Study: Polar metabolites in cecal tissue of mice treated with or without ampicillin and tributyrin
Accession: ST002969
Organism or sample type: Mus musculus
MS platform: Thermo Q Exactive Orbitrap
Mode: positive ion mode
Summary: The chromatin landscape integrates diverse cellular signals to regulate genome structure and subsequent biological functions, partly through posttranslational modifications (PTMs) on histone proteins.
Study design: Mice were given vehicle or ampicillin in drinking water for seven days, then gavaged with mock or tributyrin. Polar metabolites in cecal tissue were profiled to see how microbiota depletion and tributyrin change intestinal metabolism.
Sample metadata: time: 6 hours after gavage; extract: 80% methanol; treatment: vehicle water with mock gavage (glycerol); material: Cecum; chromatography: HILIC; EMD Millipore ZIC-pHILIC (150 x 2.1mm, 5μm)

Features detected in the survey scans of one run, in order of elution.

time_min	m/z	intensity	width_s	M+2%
1.64	100.076	5.4e5	49	-
1.84	767.537	1.5e5	7	-
1.87	475.297	6.3e5	9	-
1.87	492.324	5.1e5	9	-
1.87	792.551	3.6e5	7	-
1.87	656.318	3.1e5	7	-
1.87	570.282	1.2e5	9	-
1.87	491.293	9.5e4	9	-
1.87	855.586	9.5e4	9	-
1.87	853.572	9.3e4	7	-
1.87	835.596	9.2e4	6	-
1.87	469.271	8.9e4	7	-
1.87	749.584	8.3e4	7	-
1.87	610.524	6.2e4	6	-
1.90	387.289	2.7e5	15	-
1.90	130.050	6.3e4	18	-
1.90	512.277	6.0e5	13	-
1.90	862.557	5.6e5	13	-
1.90	769.553	5.2e5	11	-
1.90	743.542	4.3e5	16	-
1.90	825.506	4.2e5	11	-
1.90	812.541	4.0e5	15	-
1.90	843.515	4.0e5	11	-
1.90	813.578	3.4e5	9	-
1.90	701.511	3.3e5	13	-
1.90	793.550	3.2e5	11	-
1.90	785.510	3.1e5	11	-
1.90	725.510	2.8e5	13	-
1.90	778.538	2.7e5	9	-
1.90	780.554	2.6e5	9	-
1.90	845.530	2.4e5	11	-
1.90	672.342	2.4e5	13	-
1.90	858.527	2.3e5	11	-
1.90	703.526	2.3e5	11	-
1.90	536.277	2.2e5	9	-
1.90	626.521	2.2e5	7	-
1.90	740.522	2.2e5	9	-
1.90	834.528	2.2e5	11	-
1.90	850.622	1.9e5	9	-
1.90	754.541	1.8e5	9	-
1.90	692.522	1.8e5	9	-
1.90	729.542	1.7e5	9	-
1.90	796.514	1.6e5	9	-
1.90	753.542	1.6e5	9	-
1.90	810.527	1.6e5	9	-
1.90	841.500	1.6e5	7	-
1.90	530.288	1.4e5	9	-
1.90	521.266	1.3e5	9	-
1.90	612.542	1.3e5	9	-
1.90	832.583	1.3e5	7	-
1.90	806.569	1.3e5	7	-
1.90	777.503	1.3e5	9	-
1.90	727.525	1.3e5	9	-
1.90	874.626	1.2e5	7	-
1.90	830.570	1.1e5	7	-
1.90	809.584	1.0e5	6	-
1.90	808.585	1.0e5	9	-
1.90	776.519	9.9e4	7	-
1.90	799.490	9.4e4	7	-
1.90	715.491	9.4e4	7	-
1.90	817.500	8.9e4	7	-
1.90	584.511	8.1e4	6	-
1.90	723.495	8.0e4	7	-
1.93	339.289	5.3e5	16	2
1.93	361.274	3.3e5	16	-
1.93	363.289	1.1e5	13	-
1.93	389.305	9.7e4	15	-
1.93	359.258	8.3e4	15	-
1.93	72.044	6.9e4	20	-
1.93	782.648	6.6e5	13	-
1.93	806.649	6.4e5	15	-
1.93	628.536	6.1e5	7	-
1.93	816.575	4.4e5	11	-
1.93	623.505	4.2e5	18	-
1.93	804.635	3.6e5	13	-
1.93	783.495	3.5e5	11	-
1.93	827.520	2.9e5	13	-
1.93	795.517	1.9e5	9	-
1.93	780.517	1.5e5	9	-
1.93	811.563	1.4e5	7	-
1.93	782.532	1.4e5	9	-
1.93	823.492	1.3e5	7	-
1.93	728.527	1.3e5	7	-
1.93	864.608	1.2e5	7	-
1.93	630.553	1.1e5	7	-
1.93	821.580	1.0e5	7	-
1.93	854.633	9.7e4	7	-
1.93	785.545	8.6e4	7	-
1.96	788.543	6.1e5	13	-
1.96	790.561	5.6e5	13	-
1.96	773.531	3.2e5	11	-
1.96	771.518	2.9e5	13	-
1.96	756.634	2.9e5	13	-
1.96	589.517	1.7e5	7	-
1.96	561.524	1.1e5	9	-
1.99	119.085	9.7e4	7	-
1.99	747.516	5.2e5	13	-
1.99	591.533	4.8e5	11	-
1.99	798.642	3.6e5	11	-
1.99	778.503	2.0e5	11	-
